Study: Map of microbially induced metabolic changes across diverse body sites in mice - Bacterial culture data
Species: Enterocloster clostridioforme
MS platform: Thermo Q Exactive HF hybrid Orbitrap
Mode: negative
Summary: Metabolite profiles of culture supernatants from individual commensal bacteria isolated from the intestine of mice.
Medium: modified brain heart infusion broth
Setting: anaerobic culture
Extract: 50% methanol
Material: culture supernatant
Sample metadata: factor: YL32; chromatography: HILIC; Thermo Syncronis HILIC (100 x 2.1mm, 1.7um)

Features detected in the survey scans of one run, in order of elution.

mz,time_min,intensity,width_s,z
321.172,4.69,3.4e4,5,-
412.019,4.69,3.2e4,9,-
318.998,4.69,3.1e4,8,-
269.939,4.69,3.1e4,10,-
297.151,4.69,2.8e4,9,-
266.983,4.69,2.6e4,8,-
538.135,4.69,2.5e4,5,-
374.101,4.69,2.4e4,3,-
127.654,4.69,2.0e4,9,-
241.972,4.69,2.0e4,35,-
439.066,4.69,1.9e4,7,-
186.045,4.69,1.8e4,14,-
435.153,4.69,1.8e4,5,-
277.072,4.69,1.7e4,8,-
473.169,4.69,1.6e4,2,-
494.260,4.69,1.5e4,3,-
172.041,4.69,1.4e4,8,-
358.124,4.69,1.4e4,5,-
214.071,4.69,1.4e4,6,-
262.928,4.69,1.3e4,12,-
229.915,4.69,1.3e4,52,-
539.277,4.69,1.3e4,2,-
373.032,4.69,1.1e4,6,-
280.055,4.69,9.9e3,6,-
355.014,4.70,8.2e4,6,-
308.097,4.70,7.5e4,10,1
295.090,4.70,7.3e4,5,-
228.100,4.70,6.9e4,5,-
512.208,4.70,6.8e4,5,-
394.100,4.70,5.4e4,5,-
246.933,4.70,5.3e4,12,-
539.106,4.70,4.9e4,5,-
373.991,4.70,3.8e4,12,-
155.951,4.70,3.7e4,16,-
357.142,4.70,3.6e4,4,-
189.040,4.70,3.5e4,4,-
260.113,4.70,3.5e4,10,-
419.155,4.70,3.0e4,3,-
456.209,4.70,2.9e4,2,-
139.006,4.70,2.9e4,5,-
225.965,4.70,2.9e4,4,-
610.155,4.70,2.7e4,4,-
210.957,4.70,2.6e4,9,-
529.150,4.70,2.6e4,5,-
216.050,4.70,2.4e4,7,-
368.030,4.70,2.3e4,5,-
322.025,4.70,2.2e4,4,-
328.053,4.70,2.1e4,5,-
173.025,4.70,2.0e4,10,-
364.036,4.70,2.0e4,14,-
127.684,4.70,2.0e4,8,-
441.041,4.70,1.9e4,7,-
473.059,4.70,1.9e4,4,-
328.028,4.70,1.8e4,7,-
281.063,4.70,1.8e4,8,-
248.930,4.70,1.8e4,9,-
185.092,4.70,1.7e4,7,-
249.084,4.70,1.6e4,4,-
446.056,4.70,1.5e4,8,-
351.999,4.70,1.5e4,8,-
243.954,4.70,1.5e4,10,-
82.954,4.70,1.4e4,7,-
230.951,4.70,1.3e4,9,-
266.077,4.70,1.3e4,4,-
151.947,4.70,1.3e4,12,-
367.019,4.70,1.2e4,3,-
457.192,4.70,1.2e4,4,-
228.959,4.71,8.5e4,9,1
245.061,4.71,3.6e4,9,-
153.868,4.71,3.3e4,25,-
228.962,4.71,3.1e4,12,-
178.017,4.71,3.1e4,7,-
265.076,4.71,2.8e4,6,-
554.129,4.71,2.6e4,5,-
258.073,4.71,2.2e4,4,-
265.146,4.71,2.2e4,6,-
283.981,4.71,2.2e4,8,-
214.015,4.71,2.2e4,14,-
188.941,4.71,2.1e4,12,-
229.958,4.71,1.9e4,7,-
124.954,4.71,1.9e4,10,-
169.958,4.71,1.9e4,4,-
128.386,4.71,1.9e4,5,-
194.962,4.71,1.4e4,7,-
320.996,4.71,1.4e4,7,-
406.127,4.71,1.4e4,2,-
345.127,4.71,1.3e4,10,-
139.003,4.71,1.3e4,9,-
564.164,4.71,1.2e4,11,-
82.029,4.71,1.2e4,12,-
153.019,4.71,1.2e4,19,-
149.027,4.71,1.2e4,58,-
446.040,4.71,1.1e4,5,-
121.971,4.71,1.1e4,4,-
160.935,4.71,1.0e4,8,-
123.970,4.71,9.9e3,4,-
318.736,4.72,6.0e4,21,-
201.039,4.72,5.0e4,5,-
127.648,4.72,2.9e4,2,-
128.423,4.72,2.8e4,7,-
267.952,4.72,2.1e4,14,-
521.251,4.72,1.7e4,4,-
444.033,4.72,1.5e4,7,-
315.118,4.72,1.3e4,5,-
554.280,4.72,1.2e4,3,-
600.307,4.73,7.3e4,6,-
293.141,4.73,7.1e4,4,-
191.030,4.73,4.5e4,10,-
375.129,4.73,3.7e4,4,-
317.116,4.73,3.4e4,5,-
334.100,4.73,3.3e4,6,-
442.038,4.73,3.0e4,7,-
283.978,4.73,2.9e4,9,-
225.965,4.73,2.8e4,3,-
358.151,4.73,2.7e4,2,-
124.991,4.73,2.5e4,6,-
390.868,4.73,2.4e4,49,-
328.983,4.73,2.1e4,8,-
415.136,4.73,2.0e4,12,-
88.988,4.73,1.8e4,10,-
174.040,4.73,1.8e4,12,-
285.061,4.73,1.5e4,7,-
63.992,4.73,1.5e4,14,-
328.150,4.73,1.1e4,7,-
406.123,4.74,8.3e4,5,1
128.023,4.74,5.6e4,5,-
164.011,4.74,5.5e4,12,-
228.986,4.74,4.5e4,14,-
229.936,4.74,4.5e4,8,-
265.110,4.74,4.0e4,7,-
85.999,4.74,3.9e4,12,-
246.087,4.74,3.4e4,5,-
505.191,4.74,2.5e4,4,-
227.066,4.74,2.4e4,7,-
340.077,4.74,2.2e4,4,-
118.926,4.74,2.1e4,104,-
231.076,4.74,1.9e4,5,-
124.987,4.74,1.8e4,10,-
128.417,4.74,1.8e4,7,-
59.996,4.74,1.8e4,7,-
443.176,4.74,1.7e4,5,-
359.001,4.74,1.6e4,8,-
272.957,4.74,1.6e4,3,-
348.096,4.74,1.2e4,6,-
225.933,4.74,1.2e4,10,-
442.171,4.74,1.1e4,4,-
128.025,4.75,7.0e4,4,-
128.044,4.75,6.7e4,7,-
71.014,4.75,5.8e4,5,-
197.025,4.75,3.9e4,18,-
312.996,4.75,3.7e4,12,-
339.999,4.75,2.8e4,8,-
180.878,4.75,2.5e4,3,-
166.008,4.75,2.1e4,12,-
98.949,4.75,1.3e4,9,-
127.685,4.75,1.2e4,9,-
356.108,4.75,9.8e3,5,-
310.996,4.76,5.3e4,10,-
61.997,4.76,3.1e4,10,-
96.960,4.76,3.1e4,12,-
503.212,4.76,2.6e4,4,-
199.108,4.76,2.3e4,5,-
601.310,4.76,2.2e4,5,-
127.648,4.76,2.2e4,4,-
169.025,4.76,2.2e4,50,-
602.280,4.76,2.0e4,3,-
314.991,4.76,1.7e4,12,-
414.139,4.76,1.7e4,12,-
591.061,4.76,1.3e4,6,-
427.196,4.76,1.2e4,4,-
183.969,4.76,1.2e4,12,-
191.972,4.76,1.2e4,14,-
201.967,4.76,1.1e4,11,-
93.009,4.76,1.1e4,7,-
374.170,4.77,7.5e4,4,1
128.025,4.77,6.1e4,5,-
430.082,4.77,4.8e4,10,-
422.170,4.77,4.5e4,3,1
423.223,4.77,4.0e4,5,1
346.972,4.77,3.0e4,11,-
411.223,4.77,2.9e4,9,-
396.012,4.77,2.8e4,7,-
306.010,4.77,2.6e4,3,-
347.045,4.77,2.0e4,15,-
359.144,4.77,1.9e4,4,-
551.212,4.77,1.6e4,3,-
291.876,4.77,1.5e4,8,-
455.249,4.77,1.5e4,4,-
269.965,4.77,1.4e4,10,-
280.983,4.77,1.4e4,10,-
437.165,4.77,1.2e4,4,-
244.967,4.78,4.8e4,36,-
165.990,4.78,3.2e4,14,-
295.946,4.78,2.7e4,21,-
245.113,4.78,1.9e4,5,-
312.975,4.78,1.8e4,12,-
244.949,4.78,1.4e4,15,-
386.056,4.78,1.3e4,8,-
280.925,4.78,1.2e4,11,-
225.913,4.78,1.0e4,11,-
